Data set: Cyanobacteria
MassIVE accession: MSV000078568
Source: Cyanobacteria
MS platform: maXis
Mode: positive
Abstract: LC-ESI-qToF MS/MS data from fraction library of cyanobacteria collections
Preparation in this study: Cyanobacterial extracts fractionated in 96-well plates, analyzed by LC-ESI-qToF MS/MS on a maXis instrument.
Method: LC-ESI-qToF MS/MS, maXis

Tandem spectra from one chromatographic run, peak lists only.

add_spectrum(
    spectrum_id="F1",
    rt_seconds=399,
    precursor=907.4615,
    peaks=[(123.9343, 75), (134.1029, 81), (164.0749, 63), (202.0651, 69), (202.1188, 72), (229.1205, 63), (233.1530, 79), (245.1154, 63), (246.1351, 67), (291.1914, 77), (347.1694, 67), (386.0466, 67), (476.1219, 61), (476.1809, 92), (539.2114, 63), (566.8878, 64), (611.2864, 63), (652.2825, 63), (677.2815, 65), (682.2722, 68), (705.2584, 67), (750.3333, 68), (787.3236, 63), (802.3835, 88), (806.2822, 68), (806.3564, 100), (812.3145, 84), (839.4724, 63), (845.3791, 77), (877.3784, 76), (881.6152, 64), (888.3628, 72), (890.4219, 72), (895.4169, 68), (895.8874, 65), (904.3364, 76)]
)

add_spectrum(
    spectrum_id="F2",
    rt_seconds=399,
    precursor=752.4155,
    peaks=[(146.0615, 7), (190.0898, 7), (214.0350, 7), (233.0802, 7), (295.1141, 8), (297.8229, 7), (319.1059, 7), (322.1760, 11), (324.1932, 7), (350.1774, 7), (353.1776, 7), (358.1777, 7), (365.2696, 7), (366.1790, 7), (368.1805, 11), (438.2479, 8), (477.2474, 7), (486.2922, 7), (523.2886, 8), (563.2839, 7), (631.2809, 19), (684.7958, 7), (709.3729, 7), (712.3780, 7), (732.3177, 8), (733.3413, 8), (734.3431, 100), (734.4302, 12), (735.3480, 56), (736.3361, 33), (737.3351, 14), (737.3893, 10), (738.3812, 7), (739.4077, 9), (748.3217, 8), (750.3232, 12)]
)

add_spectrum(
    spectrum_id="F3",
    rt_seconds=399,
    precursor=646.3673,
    peaks=[(48.0444, 9), (124.0385, 8), (149.0927, 9), (157.0610, 9), (158.0801, 8), (161.0965, 9), (164.9377, 10), (175.8504, 7), (184.0950, 14), (213.0115, 8), (216.1097, 9), (216.1378, 7), (221.1761, 9), (222.1152, 8), (224.0446, 9), (244.1311, 16), (245.1343, 8), (252.1149, 13), (255.1380, 9), (258.1631, 8), (262.1427, 9), (272.1396, 8), (276.1561, 13), (280.1086, 17), (286.9055, 8), (292.1125, 9), (389.1455, 8), (462.1973, 9), (470.2012, 8), (477.2575, 8), (585.2841, 9), (628.2973, 100), (629.3006, 36), (630.2996, 26), (631.3147, 19), (634.2968, 8)]
)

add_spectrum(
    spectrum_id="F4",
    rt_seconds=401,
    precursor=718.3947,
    peaks=[(96.0480, 7), (116.0688, 14), (156.0648, 41), (158.1000, 6), (170.0798, 7), (196.0589, 9), (233.1500, 8), (237.1072, 6), (253.1522, 9), (256.1187, 12), (274.0927, 6), (276.1594, 20), (296.0663, 13), (299.1595, 8), (311.0727, 7), (316.1555, 17), (331.2438, 6), (352.1315, 15), (354.1281, 8), (388.7176, 7), (467.1855, 8), (601.3708, 9), (632.3153, 9), (668.2955, 11), (669.2975, 9), (672.3195, 6), (696.3258, 13), (700.3192, 100), (701.3205, 46), (702.3198, 31), (703.3232, 22), (704.3024, 8), (704.3606, 12), (715.4259, 7), (715.4634, 10), (716.3673, 8)]
)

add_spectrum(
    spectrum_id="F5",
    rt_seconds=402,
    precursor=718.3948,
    peaks=[(116.0705, 6), (119.0872, 7), (132.9763, 7), (143.9601, 7), (148.1103, 7), (156.0649, 47), (163.1105, 7), (170.0787, 10), (196.0604, 11), (199.1131, 7), (228.1639, 6), (244.1384, 6), (253.0939, 7), (256.1185, 17), (273.1416, 7), (276.1609, 14), (286.1039, 7), (296.0620, 18), (298.0643, 12), (299.1598, 8), (308.1390, 6), (316.1534, 29), (317.1523, 9), (344.1634, 6), (352.1326, 12), (353.1322, 7), (354.1218, 12), (440.1996, 7), (477.2563, 12), (617.3480, 6), (668.2828, 16), (700.3233, 100), (701.3259, 28), (702.3182, 43), (703.3211, 10), (704.3389, 10)]
)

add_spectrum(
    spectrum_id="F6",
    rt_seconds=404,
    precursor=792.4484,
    peaks=[(116.0677, 29), (117.0764, 24), (162.0931, 21), (184.0996, 23), (234.1094, 25), (290.1469, 30), (321.1460, 28), (324.1555, 28), (339.1497, 36), (422.1840, 43), (546.2689, 28), (594.3160, 21), (616.2933, 23), (631.3239, 23), (651.2632, 43), (652.2692, 21), (653.2648, 33), (654.2700, 26), (659.7698, 21), (664.3983, 21), (676.2476, 57), (678.2595, 57), (684.3535, 23), (756.3967, 23), (757.4161, 26), (759.2721, 22), (772.3979, 21), (772.4109, 24), (774.3674, 40), (775.3798, 50), (776.3716, 60), (777.3648, 57), (778.3835, 57), (779.4996, 21), (789.3465, 100), (790.3505, 52)]
)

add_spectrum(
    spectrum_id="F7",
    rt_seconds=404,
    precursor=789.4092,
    peaks=[(147.1168, 24), (228.1295, 28), (249.0873, 24), (253.1556, 23), (264.1408, 24), (276.1624, 34), (278.1599, 28), (287.1551, 24), (339.1492, 31), (348.1693, 26), (444.1873, 26), (495.1890, 41), (581.1968, 24), (604.7469, 29), (632.2592, 24), (633.3364, 27), (651.2662, 100), (652.2692, 43), (653.2682, 24), (676.2538, 40), (677.2600, 31), (678.2536, 90), (692.3199, 29), (756.4006, 56), (768.3873, 83), (769.3895, 28), (770.3796, 56), (771.3739, 29), (774.3862, 31), (777.3699, 24), (786.3317, 45), (786.3943, 35), (787.3295, 36), (787.4130, 45), (787.4243, 35), (787.5108, 29)]
)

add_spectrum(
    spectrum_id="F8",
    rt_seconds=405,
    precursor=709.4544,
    peaks=[(134.0974, 56), (157.0785, 30), (187.0121, 26), (200.0705, 31), (227.9537, 27), (229.1389, 27), (250.1002, 42), (263.1231, 30), (275.1943, 34), (280.1313, 29), (286.1781, 28), (296.2079, 28), (389.6718, 27), (400.1979, 27), (438.8315, 28), (440.2206, 28), (447.2604, 72), (449.2719, 27), (471.1598, 31), (517.1215, 40), (523.2891, 32), (553.4106, 29), (562.3293, 69), (563.3287, 100), (568.6948, 30), (585.2680, 86), (586.2659, 32), (589.2963, 27), (592.0576, 27), (617.2544, 29), (621.0469, 26), (648.4064, 26), (678.3805, 27), (703.1365, 32), (707.3122, 59), (707.4929, 31)]
)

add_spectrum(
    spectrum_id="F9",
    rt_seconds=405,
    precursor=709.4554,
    peaks=[(96.0519, 25), (134.0969, 23), (181.1404, 20), (187.1425, 20), (226.9503, 47), (242.0813, 20), (249.0877, 25), (259.1582, 23), (264.1438, 23), (281.1176, 20), (286.1509, 20), (288.9277, 28), (304.1850, 32), (305.1996, 22), (350.1926, 20), (371.1711, 19), (377.1650, 19), (377.6520, 19), (438.1810, 27), (446.1923, 21), (447.2582, 40), (448.2636, 24), (466.2788, 20), (525.2932, 24), (544.3130, 26), (562.3223, 100), (563.3242, 43), (573.0967, 23), (663.7566, 20), (668.6921, 19), (685.3369, 19), (687.3647, 20), (688.3976, 20), (695.3256, 22), (707.1725, 21), (707.2988, 20)]
)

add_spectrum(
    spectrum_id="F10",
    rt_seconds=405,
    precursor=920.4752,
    peaks=[(102.0155, 49), (161.0888, 39), (175.1254, 48), (221.1139, 42), (226.9481, 44), (308.0947, 44), (329.1611, 45), (381.9136, 41), (454.9152, 45), (474.1701, 51), (534.1409, 41), (563.2599, 43), (565.9738, 43), (587.3073, 48), (620.3076, 41), (640.3091, 41), (651.2614, 42), (677.9927, 40), (690.3415, 62), (705.2664, 56), (707.3366, 40), (752.6679, 42), (792.3566, 51), (795.3559, 41), (831.0446, 42), (837.8730, 40), (858.3912, 100), (863.3544, 65), (888.3693, 40), (904.5380, 40), (906.4557, 66), (916.4366, 79), (916.4835, 53), (917.4338, 55), (918.3329, 44), (918.4197, 54)]
)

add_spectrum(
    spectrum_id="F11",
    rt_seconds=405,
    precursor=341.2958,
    peaks=[(106.0500, 58), (136.9707, 76), (141.0916, 70), (141.1317, 36), (163.1129, 62), (170.1192, 76), (187.1295, 100), (202.0340, 76), (207.0996, 71), (218.2002, 83), (229.0784, 62), (240.2365, 85), (249.2479, 94), (321.6665, 67), (339.2258, 56)]
)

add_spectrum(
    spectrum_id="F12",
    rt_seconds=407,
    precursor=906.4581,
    peaks=[(120.9816, 38), (160.0450, 37), (181.1213, 50), (225.1054, 43), (229.1236, 39), (247.1351, 72), (267.1729, 37), (282.1294, 37), (381.1946, 40), (391.2245, 37), (455.2166, 42), (476.1219, 38), (507.1068, 48), (673.2744, 62), (734.3191, 40), (802.4255, 45), (805.3154, 60), (806.2917, 45), (806.3332, 57), (807.3307, 59), (808.2775, 40), (842.3774, 65), (844.3810, 39), (844.5272, 40), (847.3699, 48), (856.3762, 38), (858.4621, 38), (864.8929, 42), (876.4094, 38), (888.3574, 100), (889.3696, 38), (890.4194, 42), (902.4285, 42), (903.4403, 44), (904.3735, 60), (904.4368, 57)]
)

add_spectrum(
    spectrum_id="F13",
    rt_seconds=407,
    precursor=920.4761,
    peaks=[(114.0581, 46), (158.9644, 43), (182.1541, 58), (244.1351, 54), (256.1273, 45), (269.1410, 43), (276.9960, 48), (283.1631, 47), (304.9038, 44), (316.1978, 64), (344.0954, 60), (386.1444, 43), (536.9821, 44), (608.3090, 45), (628.2523, 43), (639.3378, 43), (645.3491, 44), (646.2491, 49), (676.0032, 46), (677.9769, 65), (690.2789, 44), (705.2874, 56), (755.0172, 48), (764.3735, 43), (790.9962, 68), (818.3593, 57), (818.4219, 45), (822.3486, 43), (861.2219, 44), (900.4196, 88), (902.3855, 100), (904.4337, 64), (905.4334, 66), (916.3996, 46), (918.3823, 60), (918.4391, 87)]
)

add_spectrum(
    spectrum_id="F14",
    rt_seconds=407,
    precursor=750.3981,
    peaks=[(96.0851, 43), (162.0550, 39), (171.1120, 43), (178.0950, 44), (179.1055, 41), (207.0570, 44), (231.1309, 40), (290.1365, 40), (321.1404, 40), (321.2349, 43), (339.1507, 68), (351.1403, 46), (363.0920, 47), (374.1377, 39), (400.3050, 48), (402.1524, 85), (425.2205, 41), (434.1667, 42), (466.1152, 39), (480.1640, 67), (490.2094, 46), (651.3051, 46), (653.2652, 43), (684.3060, 43), (688.4399, 42), (709.3825, 63), (729.7753, 46), (732.3224, 88), (733.3317, 65), (734.3450, 75), (734.4252, 66), (735.3546, 46), (737.3296, 46), (743.8397, 48), (747.4202, 57), (748.3215, 100)]
)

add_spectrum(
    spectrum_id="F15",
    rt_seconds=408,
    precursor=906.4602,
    peaks=[(121.0604, 29), (163.1461, 27), (169.0853, 29), (197.0228, 31), (199.1090, 28), (226.9525, 31), (235.1230, 27), (247.1321, 30), (265.0793, 31), (313.1870, 29), (326.1969, 31), (334.1474, 29), (346.8916, 29), (369.0632, 29), (375.1738, 32), (377.2077, 29), (411.2352, 28), (472.2139, 32), (488.2454, 30), (499.1981, 30), (503.1983, 29), (523.1522, 32), (610.7606, 27), (642.7235, 27), (701.3065, 28), (806.3520, 38), (833.6915, 28), (846.4484, 27), (862.7645, 29), (874.6227, 34), (888.3780, 39), (892.3062, 29), (892.4120, 43), (894.4382, 63), (904.4034, 54), (906.4485, 100)]
)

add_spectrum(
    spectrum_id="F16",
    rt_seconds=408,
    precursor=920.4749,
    peaks=[(125.0600, 34), (145.0892, 37), (156.1040, 38), (161.1949, 43), (164.1056, 44), (177.0557, 35), (205.1571, 35), (241.1504, 38), (260.1234, 38), (286.1477, 34), (288.9347, 43), (324.8973, 35), (328.1512, 36), (377.2386, 42), (424.8925, 34), (498.1272, 36), (652.2524, 41), (654.2735, 35), (677.9691, 55), (719.2871, 45), (748.6777, 36), (758.2960, 39), (789.9922, 55), (820.3039, 73), (826.6627, 41), (851.3878, 52), (871.4420, 36), (886.3545, 51), (888.4706, 38), (890.3711, 35), (900.4302, 45), (916.4360, 77), (916.5148, 38), (917.4262, 79), (918.3790, 42), (918.4310, 100)]
)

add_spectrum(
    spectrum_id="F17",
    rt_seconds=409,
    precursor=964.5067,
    peaks=[(125.1645, 35), (140.0690, 31), (158.1151, 33), (165.1268, 34), (181.1206, 31), (192.1129, 31), (208.1433, 30), (226.9548, 29), (231.1400, 32), (238.1164, 31), (288.9218, 30), (379.6734, 29), (415.2112, 29), (580.2593, 73), (639.2477, 51), (640.2501, 39), (641.2482, 41), (722.9006, 31), (747.3151, 29), (748.3216, 38), (870.3321, 32), (902.4396, 39), (907.4492, 50), (918.4590, 53), (925.5142, 30), (934.4949, 38), (945.4759, 47), (946.3972, 38), (946.4169, 35), (949.4030, 39), (960.4725, 63), (961.3672, 30), (961.4733, 66), (962.3094, 31), (962.4116, 100), (962.5059, 99)]
)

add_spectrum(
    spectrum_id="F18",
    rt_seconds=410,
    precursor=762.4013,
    peaks=[(157.0734, 49), (191.0004, 40), (200.1301, 56), (205.0517, 47), (221.0740, 49), (242.1048, 46), (252.1212, 50), (268.0974, 42), (288.9233, 90), (308.1244, 42), (321.1421, 65), (321.1779, 51), (339.1555, 45), (363.1544, 48), (411.2271, 41), (425.2206, 45), (451.2306, 43), (460.2072, 63), (480.2906, 41), (517.2491, 42), (518.2485, 41), (542.2238, 41), (606.2734, 49), (627.8136, 41), (628.0928, 50), (633.0544, 42), (646.3353, 42), (661.2728, 51), (682.3311, 44), (712.3103, 42), (726.3549, 83), (744.3179, 100), (745.3298, 50), (746.3530, 42), (748.3571, 57), (760.4069, 47)]
)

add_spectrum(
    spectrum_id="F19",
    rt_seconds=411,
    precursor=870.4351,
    peaks=[(139.0888, 49), (149.0952, 45), (182.1274, 47), (184.0993, 100), (211.1426, 49), (226.9482, 50), (229.1118, 46), (234.1417, 53), (245.1125, 45), (251.1429, 45), (257.1189, 47), (306.2467, 50), (350.1607, 47), (356.9362, 55), (394.0927, 46), (468.1671, 47), (503.2269, 49), (561.4108, 67), (571.3362, 63), (628.3227, 54), (647.8441, 53), (653.2614, 63), (688.3029, 55), (765.3262, 59), (770.2552, 48), (770.4706, 48), (773.3132, 84), (789.3022, 51), (790.3677, 89), (798.3140, 53), (826.3299, 67), (834.3773, 59), (850.4241, 50), (852.4023, 81), (862.2916, 46), (868.4466, 62)]
)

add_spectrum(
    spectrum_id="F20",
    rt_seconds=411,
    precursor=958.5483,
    peaks=[(164.0726, 9), (178.1403, 9), (204.0671, 10), (219.1450, 8), (293.2042, 8), (311.2335, 8), (333.1953, 9), (341.1235, 8), (377.1589, 10), (378.1698, 10), (448.1759, 8), (481.1503, 9), (490.1658, 11), (639.2831, 8), (640.2719, 10), (643.3483, 11), (689.3138, 15), (690.3181, 8), (719.3318, 10), (721.3464, 11), (739.3571, 9), (740.3660, 8), (753.3950, 14), (830.3859, 8), (850.3494, 8), (876.3011, 8), (886.3816, 9), (920.4265, 9), (921.4791, 8), (922.4403, 8), (936.4283, 8), (939.4421, 8), (942.4767, 9), (954.4459, 22), (955.4437, 22), (956.4539, 100)]
)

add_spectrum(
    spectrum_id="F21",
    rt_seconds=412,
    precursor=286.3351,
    peaks=[(96.9237, 32), (125.0955, 30), (140.1066, 39), (174.0580, 38), (200.7802, 36), (217.1171, 38), (244.2533, 36), (249.2134, 38), (266.1656, 38), (268.2505, 29), (268.2936, 100), (284.3062, 54), (284.3304, 73)]
)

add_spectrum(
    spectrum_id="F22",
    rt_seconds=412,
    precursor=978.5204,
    peaks=[(180.1028, 11), (234.1202, 11), (279.0962, 10), (284.1182, 11), (326.9159, 12), (390.2019, 13), (436.2215, 12), (454.2619, 10), (465.2221, 11), (535.3557, 14), (554.2295, 12), (570.8079, 12), (587.1675, 11), (593.3069, 10), (624.2737, 11), (690.3416, 13), (761.3263, 15), (795.2887, 11), (857.3571, 12), (860.3696, 12), (861.5314, 12), (890.3467, 55), (891.3525, 25), (908.3902, 11), (912.4930, 12), (928.4498, 13), (930.4688, 11), (942.4739, 11), (948.4085, 16), (958.3961, 20), (958.4944, 12), (959.4119, 16), (964.4952, 14), (974.4031, 11), (975.6060, 11), (976.4172, 100)]
)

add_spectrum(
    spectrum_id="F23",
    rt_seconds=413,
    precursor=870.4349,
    peaks=[(173.1012, 35), (182.0816, 33), (195.0975, 36), (198.1274, 35), (239.0907, 35), (284.1685, 33), (307.1734, 41), (328.2052, 33), (339.1526, 39), (401.2651, 34), (409.1758, 34), (496.2237, 34), (501.3653, 38), (552.7970, 34), (572.2029, 38), (583.2397, 32), (653.2866, 33), (668.3424, 36), (674.9844, 35), (704.2971, 34), (756.2807, 43), (763.3298, 38), (773.3138, 41), (779.2656, 33), (790.3650, 38), (791.3691, 37), (826.3157, 45), (834.3736, 41), (835.3581, 36), (835.4156, 34), (842.3589, 37), (852.3947, 44), (853.3336, 42), (855.4246, 42), (867.4352, 100), (868.4102, 75)]
)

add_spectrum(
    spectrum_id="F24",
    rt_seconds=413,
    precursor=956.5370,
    peaks=[(110.0625, 42), (120.0619, 41), (153.0545, 42), (172.0258, 61), (203.1102, 40), (215.0871, 47), (232.1242, 45), (239.0291, 78), (371.1483, 44), (377.1753, 54), (393.1712, 40), (520.2070, 55), (535.2010, 41), (537.1601, 48), (607.2468, 42), (608.2889, 42), (609.2361, 55), (627.2851, 41), (628.2986, 47), (629.2705, 40), (689.3182, 82), (690.3235, 72), (691.2969, 48), (722.3568, 56), (739.3633, 52), (740.3624, 71), (772.2637, 45), (869.3671, 43), (881.4087, 41), (904.4203, 55), (912.4368, 42), (938.4410, 64), (940.4591, 45), (942.4843, 41), (952.4370, 100), (954.4371, 90)]
)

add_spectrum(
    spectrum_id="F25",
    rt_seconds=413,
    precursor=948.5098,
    peaks=[(152.1058, 55), (163.1409, 33), (181.1618, 38), (193.1236, 32), (219.1654, 46), (222.1863, 31), (321.1814, 32), (465.6686, 32), (506.2961, 39), (613.3102, 34), (687.3701, 31), (690.2737, 38), (702.2761, 38), (733.3127, 100), (736.2993, 37), (750.2628, 84), (751.2702, 35), (752.2573, 32), (768.3285, 32), (778.2580, 57), (780.2527, 58), (841.1709, 32), (848.3347, 53), (849.3255, 34), (850.3269, 50), (886.4217, 46), (887.4149, 34), (904.3898, 41), (926.4389, 44), (927.4389, 38), (928.4546, 37), (936.4117, 41), (944.4653, 45), (945.4577, 68), (945.5331, 43), (946.4497, 96)]
)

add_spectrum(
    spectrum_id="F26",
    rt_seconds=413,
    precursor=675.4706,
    peaks=[(134.0969, 78), (143.1447, 21), (145.0412, 19), (152.0126, 21), (163.1485, 19), (194.9308, 26), (195.1114, 21), (209.2125, 31), (214.1310, 20), (217.1324, 32), (224.1978, 100), (231.1500, 38), (235.1229, 19), (237.0184, 21), (243.1040, 21), (246.1258, 20), (255.1347, 20), (259.1487, 23), (263.1401, 58), (270.1989, 21), (285.1622, 22), (344.1988, 23), (389.2906, 32), (413.2794, 27), (424.1708, 19), (450.7065, 26), (456.3933, 20), (462.6721, 25), (486.3332, 27), (487.3261, 32), (492.7150, 22), (510.8057, 29), (654.4798, 19), (664.8080, 21), (669.7836, 20), (672.3163, 22)]
)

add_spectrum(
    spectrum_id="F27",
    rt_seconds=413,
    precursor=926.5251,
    peaks=[(172.0241, 32), (181.1607, 27), (299.1441, 24), (377.1705, 34), (395.1842, 25), (409.2361, 23), (475.2173, 27), (490.1703, 32), (521.2066, 49), (522.2106, 27), (593.2261, 40), (619.2808, 24), (639.2991, 27), (675.3041, 79), (676.3081, 25), (693.3085, 35), (694.3177, 28), (739.2773, 23), (758.2734, 24), (790.9794, 24), (808.3461, 34), (809.3370, 25), (826.3459, 34), (827.3910, 36), (846.3880, 28), (864.4238, 23), (878.4242, 33), (908.4194, 95), (909.4299, 29), (910.4195, 32), (911.4321, 26), (922.0039, 88), (922.3945, 100), (923.0126, 51), (923.3963, 92), (924.3856, 48)]
)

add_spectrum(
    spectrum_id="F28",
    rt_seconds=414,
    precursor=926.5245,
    peaks=[(277.0222, 19), (281.0749, 17), (299.0769, 16), (337.0771, 16), (359.0916, 22), (377.0938, 25), (378.0975, 18), (474.0702, 15), (475.0650, 23), (476.0956, 15), (494.0881, 16), (503.0916, 16), (521.0956, 48), (539.1036, 20), (575.0916, 25), (657.1530, 16), (658.1516, 16), (675.1671, 40), (693.1769, 18), (694.1760, 18), (756.1219, 38), (808.1754, 23), (810.1770, 24), (826.1760, 15), (844.2504, 17), (862.2652, 18), (890.2318, 34), (892.2367, 17), (908.2365, 71), (909.2451, 48), (910.2328, 16), (912.2662, 16), (921.8163, 42), (922.1998, 100), (923.2033, 73), (924.1987, 43)]
)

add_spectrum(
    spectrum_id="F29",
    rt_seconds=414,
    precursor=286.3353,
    peaks=[(109.0795, 24), (140.0727, 29), (160.0971, 24), (166.0062, 25), (189.1365, 31), (204.8436, 26), (217.1597, 29), (220.8932, 26), (224.1013, 31), (239.0192, 29), (255.9911, 28), (265.8505, 33), (266.2075, 27), (269.2382, 24), (284.2387, 55), (284.2675, 100)]
)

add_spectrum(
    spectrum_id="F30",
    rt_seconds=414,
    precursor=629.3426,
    peaks=[(107.0609, 10), (165.0335, 7), (165.1025, 9), (177.1272, 7), (187.1089, 7), (193.0861, 9), (200.0032, 9), (210.1166, 7), (217.1157, 12), (229.1029, 6), (250.1359, 7), (283.1341, 8), (288.8654, 8), (291.0561, 8), (319.1636, 7), (343.0353, 9), (348.1394, 7), (371.8157, 8), (418.7971, 6), (429.2192, 11), (437.4610, 9), (449.2620, 8), (475.7405, 7), (484.0082, 7), (547.2452, 100), (548.2480, 16), (548.3217, 9), (549.2503, 10), (550.2568, 7), (590.1487, 8), (604.3511, 8), (617.1398, 7), (619.7572, 8), (625.6404, 6), (627.1526, 70), (627.5370, 7)]
)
